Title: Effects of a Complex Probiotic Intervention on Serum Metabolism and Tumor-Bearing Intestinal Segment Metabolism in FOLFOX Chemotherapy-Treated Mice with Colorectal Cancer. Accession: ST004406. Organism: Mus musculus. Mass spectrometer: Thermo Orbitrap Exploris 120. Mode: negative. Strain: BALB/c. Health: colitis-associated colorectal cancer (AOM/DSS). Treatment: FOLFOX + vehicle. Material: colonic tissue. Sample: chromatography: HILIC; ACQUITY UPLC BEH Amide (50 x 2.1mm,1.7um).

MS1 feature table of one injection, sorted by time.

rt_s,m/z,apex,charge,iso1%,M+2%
253,146.045,4.7e5,-,-,-
253,625.159,3.8e5,1,25,-
253,199.001,3.7e5,-,-,-
253,629.133,3.7e5,-,-,-
253,273.156,3.0e5,-,-,-
253,190.035,3.0e5,-,-,-
253,274.032,2.1e5,-,-,-
253,172.957,1.8e5,-,-,-
253,301.051,1.7e5,1,24,-
253,338.038,1.5e5,-,-,-
254,204.014,5.9e5,-,-,-
254,330.995,4.9e5,1,12,-
254,146.965,4.3e5,-,-,-
254,173.965,2.9e5,-,-,-
254,145.014,2.6e5,-,-,-
254,243.061,2.5e5,-,-,-
255,205.035,6.2e5,-,-,-
255,384.032,3.9e5,-,-,-
255,235.953,3.7e5,-,-,-
255,302.146,3.7e5,-,-,-
255,209.975,3.4e5,-,-,-
255,210.972,1.4e6,-,-,-
255,262.953,3.3e5,-,-,-
255,289.948,2.6e5,-,-,-
255,651.095,2.5e5,-,-,-
255,200.965,2.1e5,-,-,-
255,235.008,2.0e5,-,-,-
256,201.025,8.7e5,-,-,-
256,117.019,7.7e5,-,-,-
256,297.069,5.2e5,-,-,-
256,482.101,4.7e5,-,-,-
256,281.014,4.6e5,-,-,-
256,132.995,3.5e5,-,-,-
256,161.009,2.4e5,-,-,-
256,313.043,1.8e5,-,-,-
256,336.999,1.5e5,-,-,-
256,272.882,1.5e5,-,-,-
256,489.040,1.5e5,-,-,-
257,196.975,8.5e5,-,-,-
257,247.056,8.2e5,-,-,-
257,287.952,6.0e5,-,-,-
257,229.046,4.8e5,-,-,-
257,166.975,2.5e5,-,-,-
257,242.990,1.9e5,-,-,-
257,460.063,1.7e5,-,-,-
257,221.059,1.4e5,-,-,-
258,274.140,5.8e5,1,13,-
258,448.003,4.1e5,1,14,-
258,338.065,3.5e5,-,-,-
258,318.093,1.7e5,-,-,-
258,260.124,1.6e5,-,-,-
258,463.976,1.6e5,-,-,-
258,290.945,1.6e5,-,-,-
258,312.985,1.6e5,-,-,-
258,348.915,1.5e5,1,19,-
258,228.027,1.5e5,-,-,-
258,232.952,1.3e6,-,-,-
258,244.970,7.4e5,-,-,-
258,310.929,6.7e5,-,-,-
258,214.941,5.2e5,-,-,-
258,254.900,4.1e5,-,-,-
258,366.925,2.6e5,-,-,-
258,384.993,2.0e5,-,-,-
258,324.972,1.9e5,-,-,-
258,404.046,1.8e5,-,-,-
258,240.073,1.7e5,-,-,-
259,322.043,1.4e6,1,9,-
259,310.956,8.1e5,-,-,-
259,158.993,4.8e5,-,-,-
259,581.085,3.3e5,-,-,-
259,176.956,1.8e5,-,-,-
260,202.119,4.3e5,-,-,-
261,362.049,1.5e6,1,11,-
261,217.002,7.0e5,-,-,-
261,189.003,6.1e5,-,-,-
261,341.024,4.5e5,-,-,-
261,384.031,2.1e5,-,-,-
261,343.999,1.9e5,-,-,-
261,370.999,1.5e5,-,-,-
262,289.114,1.1e6,1,11,-
262,311.096,2.1e5,-,-,-
262,337.054,1.9e5,-,-,-
262,271.104,1.5e5,-,-,-
262,610.111,8.5e5,1,25,11
262,259.140,1.7e5,-,-,-
263,640.138,1.4e6,1,21,8
263,337.039,1.9e5,-,-,-
263,166.983,1.8e5,-,-,-
263,463.035,1.7e5,-,-,-
264,446.140,1.0e6,-,-,-
264,293.996,5.2e5,-,-,-
264,447.061,5.1e5,-,-,-
264,372.969,4.6e5,1,19,-
264,480.998,1.6e5,-,-,-
264,579.025,4.8e5,-,-,-
264,545.038,2.0e5,-,-,-
265,378.980,9.9e5,1,8,-
265,349.016,5.4e5,-,-,-
265,394.954,3.7e5,-,-,-
265,292.945,3.5e5,-,-,-
265,258.037,3.3e5,-,-,-
265,416.964,3.0e5,-,-,-
265,639.009,2.6e5,-,-,-
265,685.108,2.3e5,-,-,-
265,87.008,2.3e5,-,-,-
265,498.939,2.2e5,-,-,-
265,541.033,2.1e5,-,-,-
265,181.947,1.7e5,-,-,-
265,514.913,1.7e5,-,-,-
265,298.931,1.6e5,-,-,-
266,415.003,1.4e6,1,9,-
266,476.957,1.1e6,-,-,-
266,523.056,7.7e5,1,16,11
266,347.001,7.4e5,1,9,-
266,310.956,7.2e5,-,-,-
266,184.985,6.7e5,-,-,-
266,492.931,3.6e5,-,-,-
266,445.014,3.0e5,-,-,-
266,590.907,2.9e5,-,-,-
266,451.048,2.8e5,-,-,-
266,358.947,2.2e5,-,-,-
266,314.975,2.2e5,-,-,-
266,429.019,2.1e5,-,-,-
266,324.972,2.1e5,-,-,-
266,596.916,2.0e5,-,-,-
266,617.027,1.8e5,-,-,-
266,736.986,1.8e5,-,-,-
266,612.888,1.6e5,-,-,-
266,694.889,1.6e5,-,-,-
266,489.040,1.6e5,-,-,-
266,710.865,1.5e5,-,-,-
266,376.029,1.5e5,-,-,-
266,312.918,1.5e5,-,-,-
267,252.942,1.1e6,-,-,-
267,454.975,9.1e5,1,7,-
267,574.934,7.4e5,-,-,-
267,254.899,5.4e5,1,12,-
267,366.982,4.2e5,-,-,-
267,336.886,3.9e5,-,-,-
267,662.155,3.5e5,1,26,-
267,326.988,2.4e5,-,-,-
267,352.860,2.2e5,-,-,-
267,672.909,2.1e5,-,-,-
267,340.967,1.9e5,-,-,-
267,330.574,1.9e5,-,-,-
267,242.990,1.6e5,-,-,-
267,312.941,1.6e5,-,-,-
267,387.009,1.5e5,-,-,-
267,412.881,1.2e6,-,-,-
267,252.951,8.2e5,-,-,-
267,273.001,5.8e5,-,-,-
267,330.879,5.0e5,-,-,-
267,428.855,5.0e5,-,-,-
267,512.821,4.1e5,-,-,-
267,548.814,2.2e5,-,-,-
267,370.979,2.1e5,-,-,-
267,266.967,1.9e5,-,-,-
267,526.831,1.9e5,-,-,-
267,534.802,1.6e5,-,-,-
267,630.816,1.6e5,-,-,-
267,194.928,1.5e5,-,-,-
267,350.927,1.4e5,-,-,-
267,646.790,1.4e5,-,-,-
268,582.116,7.1e5,-,-,-
268,209.029,4.2e5,-,-,-
268,510.859,3.0e5,-,-,-
268,673.858,2.0e5,-,-,-
268,414.844,2.0e5,-,-,-
268,595.993,1.7e5,-,-,-
268,693.970,1.5e5,-,-,-
269,296.981,5.4e5,-,-,-
269,390.899,4.8e5,-,-,-
269,651.876,4.2e5,-,-,-
269,575.883,1.8e5,-,-,-
269,689.832,1.7e5,-,-,-
269,178.884,1.6e5,-,-,-
269,400.040,1.5e5,-,-,-
269,379.928,1.5e5,-,-,-
269,314.991,1.5e5,-,-,-
269,553.900,3.7e5,-,-,-
269,373.921,2.8e5,-,-,-
269,569.873,2.0e5,-,-,-
270,357.946,8.5e5,-,-,-
270,259.970,7.9e5,-,-,-
270,335.964,7.1e5,-,-,-
270,574.959,6.3e5,-,-,-
270,694.918,5.6e5,-,-,-
270,770.913,5.5e5,-,-,-
270,219.977,2.9e5,-,-,-
270,471.897,2.6e5,-,-,-
270,400.988,2.4e5,-,-,-
270,737.961,2.3e5,-,-,-
270,136.964,2.3e5,-,-,-
270,890.870,2.0e5,-,-,-
270,256.970,1.6e5,-,-,-
270,275.016,1.6e5,-,-,-
270,933.912,1.6e5,-,-,-
270,212.980,1.6e5,-,-,-
271,672.936,1.0e6,1,6,5
271,715.979,5.5e5,1,10,-
271,813.956,4.4e5,-,-,-
271,281.030,4.2e5,-,-,-
271,258.985,4.0e5,-,-,-
271,234.940,3.5e5,-,-,-
271,618.002,3.2e5,-,-,-
271,596.942,3.2e5,-,-,-
271,911.932,3.1e5,-,-,-
271,275.943,2.5e5,-,-,-
271,498.966,2.4e5,-,-,-
271,476.983,2.4e5,-,-,-
271,222.014,2.1e5,-,-,-
271,667.849,2.0e5,-,-,-
271,835.938,2.0e5,-,-,-
271,404.129,1.8e5,-,-,-
271,353.001,1.8e5,-,-,-
271,196.950,1.7e5,-,-,-
271,303.012,1.6e5,-,-,-
271,505.986,1.5e5,-,-,-
271,612.915,1.5e5,-,-,-
271,531.917,7.3e5,-,-,-
271,433.941,6.9e5,-,-,-
271,455.924,5.5e5,-,-,-
271,792.895,3.7e5,-,-,-
271,629.894,3.1e5,-,-,-
271,710.892,2.2e5,-,-,-
271,749.853,2.2e5,-,-,-
272,158.925,6.1e5,-,-,-
272,804.215,2.7e5,-,-,-
272,555.863,1.8e5,-,-,-
273,554.121,4.3e5,1,20,-
273,165.040,3.0e5,-,-,-
273,400.027,1.4e6,-,-,-
273,462.065,7.5e5,-,-,-
273,807.096,5.6e5,1,29,-
273,667.062,4.4e5,1,30,54
273,633.125,4.3e5,1,21,-
273,731.101,4.0e5,1,30,-
273,191.010,3.8e5,-,-,-
273,230.529,3.5e5,-,-,-
273,829.076,2.6e5,-,-,-
273,948.115,2.3e5,-,-,-
273,752.161,2.3e5,-,-,-
273,850.138,2.2e5,-,-,-
273,560.042,2.2e5,-,-,-
273,333.027,2.0e5,-,-,-
273,747.074,2.0e5,-,-,-
273,740.016,2.0e5,-,-,-
273,765.039,1.6e5,-,-,-
273,649.098,1.5e5,-,-,-
273,191.004,1.5e5,-,-,-
274,306.066,3.1e5,-,-,-
274,905.073,2.4e5,-,-,-
276,191.028,3.3e5,-,-,-
277,519.030,4.0e5,-,-,-
277,812.960,2.2e5,-,-,-
277,323.077,2.2e5,1,25,-
277,714.983,2.2e5,-,-,-
277,617.006,2.1e5,-,-,-
277,561.077,3.2e5,1,16,-
277,421.053,2.8e5,-,-,-
277,415.967,1.4e5,-,-,-
278,280.035,1.8e6,1,5,-
278,475.988,1.6e6,1,7,4
278,168.042,1.2e6,1,5,-
278,378.011,9.4e5,1,5,3
278,659.053,2.8e5,1,20,-
278,463.100,2.3e5,-,-,-
278,392.071,2.1e5,-,-,-
278,855.007,2.1e5,1,34,-
278,191.034,1.9e5,-,-,-
278,791.899,1.7e5,-,-,-
278,709.896,1.6e5,-,-,-
279,573.964,8.4e5,-,-,-
279,671.941,2.9e5,-,-,-
279,757.030,2.4e5,-,-,-
279,362.037,1.5e5,-,-,-
279,191.007,3.6e5,-,-,-
279,399.993,3.3e5,-,-,-
279,693.923,3.2e5,-,-,-
279,611.920,2.0e5,-,-,-
279,513.944,1.7e5,-,-,-
280,595.947,4.5e5,-,-,-
281,497.970,4.7e5,-,-,-
281,368.998,1.9e5,-,-,-
283,534.803,1.7e5,-,-,-
283,314.904,1.5e6,-,-,-
283,334.878,9.0e5,1,5,6
283,434.864,3.8e5,-,-,-
283,548.814,2.4e5,-,-,-
284,254.912,1.5e6,-,-,-
284,216.928,1.3e6,-,-,-
284,198.917,5.2e5,-,-,-
284,450.838,2.7e5,-,-,-
284,197.894,2.2e5,-,-,-
284,630.816,1.5e5,-,-,-
285,236.902,9.4e5,-,-,-
285,232.902,4.5e5,-,-,-
285,532.841,3.1e5,-,-,-
285,454.837,2.0e5,-,-,-
285,1024.836,7.3e5,2,90,-
285,625.184,3.4e5,-,-,-
285,291.082,2.3e5,-,-,-
287,186.964,9.5e5,-,-,-
287,467.034,7.5e5,1,8,-
287,489.017,3.6e5,1,9,-
287,565.010,3.3e5,-,-,-
287,586.993,3.3e5,-,-,-
287,369.057,2.8e5,-,-,-
287,131.082,1.9e5,-,-,-
288,271.080,5.0e5,1,7,-
288,274.871,2.4e5,-,-,-
288,543.168,1.8e5,-,-,-
288,684.969,1.7e5,-,-,-
289,228.920,1.0e6,-,-,-
289,343.993,9.7e5,1,12,-
289,293.062,4.8e5,1,7,-
289,391.039,4.3e5,1,7,-
289,255.106,3.2e5,-,-,-
289,309.036,1.9e5,-,-,-
289,504.991,1.6e5,-,-,-
289,510.998,1.5e5,-,-,-
290,155.001,6.7e5,-,-,-
291,145.098,1.1e6,-,-,-
291,265.056,2.9e5,-,-,-
293,282.974,6.2e5,-,-,-
293,159.965,4.1e5,-,-,-
293,323.145,3.4e5,1,14,-
293,421.121,2.4e5,-,-,-
293,281.014,2.1e5,-,-,-
293,281.978,1.5e5,-,-,-
296,269.942,2.4e5,-,-,-
297,90.027,2.0e5,-,-,-
299,116.982,2.3e5,-,-,-
299,274.989,2.2e5,-,-,-
299,118.998,4.5e5,-,-,-
303,472.820,1.5e5,-,-,-
304,336.886,4.6e5,-,-,-
304,210.972,8.9e5,-,-,-
304,352.860,3.3e5,-,-,-
304,156.936,1.7e5,-,-,-
304,456.846,1.5e5,-,-,-
305,293.996,4.2e5,-,-,-
305,209.975,2.2e5,-,-,-
305,177.003,1.7e5,-,-,-
306,314.879,3.8e5,-,-,-
306,356.860,2.4e5,-,-,-
308,270.938,9.7e5,-,-,-
308,274.871,3.6e5,-,-,-
308,310.854,3.5e5,-,-,-
308,385.005,2.2e5,-,-,-
308,314.858,1.8e5,-,-,-
309,252.923,9.9e5,-,-,-
309,178.972,7.8e5,-,-,-
309,371.973,5.3e5,-,-,-
309,290.945,3.3e5,-,-,-
309,276.894,2.6e5,-,-,-
309,311.855,2.1e5,-,-,-
309,308.854,1.8e5,-,-,-
309,352.848,1.5e5,-,-,-
309,396.854,1.5e5,-,-,-
310,294.992,1.7e6,1,9,-
310,234.913,1.3e6,-,-,-
310,312.890,6.2e5,-,-,-
310,273.882,5.1e5,-,-,-
310,350.859,4.4e5,1,24,-
310,246.949,4.1e5,-,-,-
310,450.947,3.9e5,1,20,10
310,330.900,3.6e5,1,18,-
310,348.915,3.4e5,1,19,-
310,306.856,2.7e5,-,-,-
310,240.870,1.6e5,-,-,-
310,235.912,1.5e5,-,-,-
310,366.926,1.4e6,1,16,8
310,287.952,1.4e6,-,-,-
310,195.905,9.7e5,1,9,-
310,116.928,6.2e5,-,-,-
310,289.948,5.9e5,1,13,-
310,312.854,4.9e5,-,-,-
310,313.003,4.7e5,1,9,-
310,365.929,3.6e5,-,-,-
310,309.855,3.3e5,-,-,-
310,192.911,3.1e5,-,-,-
310,196.903,3.1e5,-,-,-
310,330.995,2.8e5,1,15,-
310,84.951,2.0e5,-,-,-
310,284.918,1.6e5,-,-,-
310,387.832,1.5e5,-,-,-
311,340.930,7.3e5,-,-,-
311,390.980,2.9e5,1,16,-
311,444.903,2.7e5,1,26,16
311,390.831,2.2e5,-,-,-
311,311.168,2.2e5,1,19,-
311,254.883,1.5e5,-,-,-
312,262.952,1.2e6,-,-,-
312,82.954,6.1e5,-,-,-
312,298.931,3.6e5,-,-,-
312,200.943,2.1e5,-,-,-
312,274.880,1.9e5,-,-,-
313,181.947,4.1e5,-,-,-
313,227.004,2.6e5,-,-,-
